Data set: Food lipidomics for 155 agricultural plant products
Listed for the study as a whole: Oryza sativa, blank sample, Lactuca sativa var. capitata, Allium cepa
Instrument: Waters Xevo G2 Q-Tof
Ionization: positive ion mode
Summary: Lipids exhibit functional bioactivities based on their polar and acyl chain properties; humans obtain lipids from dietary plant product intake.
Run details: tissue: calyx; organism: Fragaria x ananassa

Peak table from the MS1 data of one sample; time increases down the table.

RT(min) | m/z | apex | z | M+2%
0.78 | 304.234 | 3.8e2 | - | -
0.80 | 437.340 | 1.9e3 | 1 | 11
0.80 | 206.082 | 7.8e2 | - | -
0.80 | 485.328 | 5.1e2 | - | -
0.80 | 282.115 | 3.7e2 | - | -
0.81 | 149.929 | 9.9e2 | - | -
0.81 | 457.365 | 9.9e2 | - | -
0.81 | 247.168 | 5.1e2 | - | -
0.81 | 116.049 | 3.7e2 | - | -
0.82 | 202.118 | 1.8e3 | - | -
0.82 | 321.240 | 9.2e2 | 1 | -
0.82 | 485.321 | 7.5e2 | - | -
0.82 | 622.427 | 6.4e2 | - | -
0.82 | 282.110 | 4.7e2 | - | -
0.82 | 505.270 | 4.7e2 | - | -
0.83 | 182.986 | 5.5e2 | - | -
0.83 | 219.169 | 4.8e2 | - | -
0.84 | 171.147 | 6.5e2 | - | -
0.84 | 190.955 | 5.1e2 | - | -
0.85 | 288.289 | 8.6e2 | - | -
0.85 | 206.078 | 4.4e2 | - | -
0.88 | 406.083 | 6.7e2 | - | -
0.88 | 170.127 | 5.2e2 | - | -
0.88 | 238.120 | 4.2e2 | - | -
0.89 | 197.001 | 7.6e2 | - | -
0.89 | 487.349 | 9.0e2 | - | -
0.89 | 189.163 | 3.4e2 | - | -
0.90 | 443.348 | 1.1e3 | 1 | -
0.90 | 448.175 | 9.6e2 | - | -
0.90 | 201.167 | 6.5e2 | - | -
0.90 | 247.167 | 6.4e2 | - | -
0.90 | 219.175 | 4.1e2 | - | -
0.91 | 390.130 | 7.2e2 | - | -
0.91 | 295.228 | 7.2e2 | - | -
0.91 | 188.961 | 3.4e2 | - | -
0.92 | 488.384 | 5.6e2 | - | -
0.92 | 144.984 | 4.6e2 | - | -
0.92 | 199.128 | 4.0e2 | - | -
0.95 | 427.351 | 1.1e3 | - | -
0.95 | 201.163 | 8.6e2 | - | -
